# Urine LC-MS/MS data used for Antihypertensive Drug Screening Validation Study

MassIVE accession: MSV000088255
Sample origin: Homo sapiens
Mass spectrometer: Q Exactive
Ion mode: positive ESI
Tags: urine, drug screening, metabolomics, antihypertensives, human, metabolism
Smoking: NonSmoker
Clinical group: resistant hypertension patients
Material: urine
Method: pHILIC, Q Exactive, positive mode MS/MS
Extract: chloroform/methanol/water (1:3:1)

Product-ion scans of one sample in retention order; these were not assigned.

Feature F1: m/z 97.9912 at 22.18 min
56.9653 999
72.0811 54
74.0965 263
97.9911 81

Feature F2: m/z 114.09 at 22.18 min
86.0712 999
104.0823 243
114.0914 958

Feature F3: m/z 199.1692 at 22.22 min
53.0024 94
55.0544 156
69.0700 999
111.1164 719

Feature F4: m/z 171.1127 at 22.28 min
55.0543 72
57.0576 117
72.0446 164
84.0803 74
89.0708 75
108.0807 148
111.0920 68
125.1079 999
154.0868 32
171.1115 975

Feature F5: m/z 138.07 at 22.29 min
61.0489 139
94.0650 195
95.0681 999
96.9571 900
114.9678 326

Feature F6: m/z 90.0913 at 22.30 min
70.0650 130
72.0806 999
73.0840 88
90.0914 551

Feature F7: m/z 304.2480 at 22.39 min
53.0025 80
55.0545 133
69.0701 777
71.0493 29
83.0859 30
111.1165 999
199.1687 128

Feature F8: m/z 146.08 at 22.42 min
62.9289 68
82.0654 731
86.0597 128
100.0756 999
146.0805 331

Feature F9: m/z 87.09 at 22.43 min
53.0390 112
58.0655 71
70.0650 999
87.0918 141

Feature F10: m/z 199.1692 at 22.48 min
53.0025 95
55.0544 158
69.0700 999
111.1164 691
199.1689 21

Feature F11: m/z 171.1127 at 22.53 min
55.0543 49
57.0576 142
72.0447 153
84.0803 91
89.0708 78
108.0805 112
111.0921 59
125.1079 999
154.0868 25
171.1136 796

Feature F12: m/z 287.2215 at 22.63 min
53.0023 73
55.0543 100
69.0700 840
82.9224 21
111.1164 999
199.1715 42

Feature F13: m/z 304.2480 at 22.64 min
53.0025 53
55.0545 104
69.0701 683
71.0492 21
83.0852 38
111.1165 999
199.1687 126

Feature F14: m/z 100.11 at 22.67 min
50.9607 33
55.0544 346
72.0811 281
100.1124 999

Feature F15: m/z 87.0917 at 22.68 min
53.0391 100
58.0657 70
70.0650 999
87.0920 137

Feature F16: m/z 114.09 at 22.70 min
72.0445 56
86.0597 195
86.0711 556
104.0823 135
114.0913 999

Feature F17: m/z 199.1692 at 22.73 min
53.0024 97
55.0544 158
69.0700 999
71.0492 23
83.0851 24
111.1164 661

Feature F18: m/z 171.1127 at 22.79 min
55.0543 52
57.0575 115
72.0446 146
84.0803 103
89.0710 91
108.0807 108
111.0909 47
125.1078 999
171.1136 826

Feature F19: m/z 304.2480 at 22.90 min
53.0025 49
55.0545 106
69.0701 695
83.0852 27
111.1165 999
199.1689 122

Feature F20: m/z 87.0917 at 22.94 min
53.0390 124
58.0656 63
70.0650 999
87.0920 156

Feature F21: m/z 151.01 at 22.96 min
64.9276 515
71.9565 59
85.0130 54
89.0596 160
115.0719 58
117.0523 65
127.9957 999

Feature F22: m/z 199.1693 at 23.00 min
53.0023 75
55.0545 119
69.0701 999
71.0493 28
83.0852 30
111.1165 765
156.0650 22
158.1550 32
171.0882 29

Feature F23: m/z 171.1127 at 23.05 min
55.0543 58
57.0574 76
72.0442 171
84.0803 82
89.0708 59
108.0809 108
111.0921 62
125.1079 999
154.0868 27
171.1137 783

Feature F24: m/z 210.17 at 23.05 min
57.0337 43
59.0495 999
70.9902 34
74.0959 38
117.0904 289
128.9530 349
193.1428 78

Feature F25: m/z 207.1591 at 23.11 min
55.0543 140
57.0702 319
83.0607 49
89.0596 999
101.0965 176
107.0710 66
133.0859 161
145.1207 46
151.0960 74
165.1151 45

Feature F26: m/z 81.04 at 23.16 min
53.9977 303
54.0343 999
71.0811 48

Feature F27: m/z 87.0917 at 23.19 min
53.0391 112
58.0653 74
70.0651 999
87.0920 120

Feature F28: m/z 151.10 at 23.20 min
64.9275 557
81.0447 47
89.0596 72
123.9191 45
123.9649 53
127.9959 999
136.1207 36

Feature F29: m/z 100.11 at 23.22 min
55.0544 408
72.0806 363
82.0646 52
83.0852 75
100.1117 999

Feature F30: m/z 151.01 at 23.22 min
62.9658 33
64.9276 500
89.0596 62
123.9650 78
124.9818 41
127.9958 999
151.0115 145

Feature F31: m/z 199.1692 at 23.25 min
53.0027 82
55.0544 165
57.0701 23
69.0701 999
74.0964 33
83.0852 22
111.1165 643
158.1550 65

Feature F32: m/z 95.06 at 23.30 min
53.9978 999
54.0342 563
67.9406 34
95.0601 447

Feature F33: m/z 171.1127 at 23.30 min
55.0547 55
57.0574 93
72.0447 179
83.0851 34
84.0805 94
89.0707 95
108.0804 115
125.1077 999
154.0867 56
171.1135 811

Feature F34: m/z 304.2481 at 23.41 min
53.0025 56
55.0544 86
69.0701 789
71.0492 24
83.0852 29
111.1165 999
199.1686 143

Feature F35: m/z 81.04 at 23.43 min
52.0787 29
53.9977 342
54.0343 999

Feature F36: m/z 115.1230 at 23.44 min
55.0544 399
57.0575 80
72.0805 999
74.0965 203
98.0961 38

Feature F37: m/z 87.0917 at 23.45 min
53.0391 101
58.0652 53
70.0651 999
87.0915 126

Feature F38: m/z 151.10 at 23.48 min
62.0694 30
64.9275 539
81.0454 38
89.0596 53
123.9650 34
127.9956 999

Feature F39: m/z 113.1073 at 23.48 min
53.0390 62
56.0498 29
58.0652 135
70.0651 999
72.0805 91
79.0545 34
81.0572 37
95.0602 273
96.0810 580
113.1070 356

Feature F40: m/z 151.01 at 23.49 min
64.9274 456
81.0448 27
89.0596 44
123.9650 52
125.8437 25
127.9956 999
151.0115 151

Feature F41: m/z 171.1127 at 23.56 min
55.0543 92
57.0574 92
72.0446 215
72.0805 70
84.0811 91
89.0709 141
100.1116 69
108.0807 149
125.1077 999
171.1132 833

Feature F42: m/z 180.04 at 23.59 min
56.9652 999
97.9911 116
116.0022 165

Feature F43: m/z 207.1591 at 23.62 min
55.0543 155
57.0701 324
83.0852 54
89.0597 999
101.0965 220
124.0868 57
133.0860 179
145.1224 55
151.0960 166
165.1132 135

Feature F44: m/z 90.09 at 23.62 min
55.0543 113
57.0578 32
70.0656 118
72.0811 999
90.0913 523

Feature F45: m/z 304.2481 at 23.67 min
53.0024 66
55.0544 121
69.0700 724
111.1164 999
199.1687 145

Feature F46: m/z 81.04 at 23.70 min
53.9978 366
54.0343 999

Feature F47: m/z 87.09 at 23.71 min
53.0392 120
58.0656 39
70.0651 999
87.0920 148

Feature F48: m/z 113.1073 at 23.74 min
53.0389 38
56.0498 59
58.0652 114
68.0497 77
70.0651 999
72.0805 84
81.0572 60
95.0602 275
96.0809 557
113.1070 367

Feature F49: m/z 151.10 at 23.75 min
64.9275 668
68.8955 28
81.0447 34
89.0596 53
109.9854 41
123.9650 75
127.9958 999
134.0596 31

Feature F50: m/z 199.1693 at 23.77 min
53.0023 90
55.0546 157
57.0701 21
69.0701 999
71.0112 20
74.0965 42
83.0852 24
111.1166 714
158.1532 35
164.1236 23

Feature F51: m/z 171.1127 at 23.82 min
55.0543 117
57.0574 97
72.0445 310
72.0805 43
84.0810 81
89.0707 124
100.1125 75
108.0805 128
125.1075 999
171.1134 888

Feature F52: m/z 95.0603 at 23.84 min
53.9978 999
54.0343 603
95.0600 275

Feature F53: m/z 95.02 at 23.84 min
53.9978 999
54.0343 773
68.0497 42

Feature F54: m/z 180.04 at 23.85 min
56.9651 999
74.0964 74
97.9911 96
116.0022 181
121.9668 139
123.9649 62
128.9543 28
144.9831 77
146.9805 34
152.0623 31

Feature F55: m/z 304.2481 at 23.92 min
53.0023 48
55.0544 114
69.0700 756
83.0851 31
111.1164 999
199.1685 142

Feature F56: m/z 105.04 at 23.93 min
58.0093 125
72.0805 254
74.0964 999
98.9839 270

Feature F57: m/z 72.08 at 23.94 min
55.0547 133
56.0498 15
57.0574 101
67.8998 11
72.0810 999

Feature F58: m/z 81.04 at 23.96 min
53.9978 352
54.0343 999
74.0215 26

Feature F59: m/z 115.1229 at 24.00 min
55.0544 361
57.0574 59
72.0805 999
74.0965 230
98.0961 38
115.1233 53
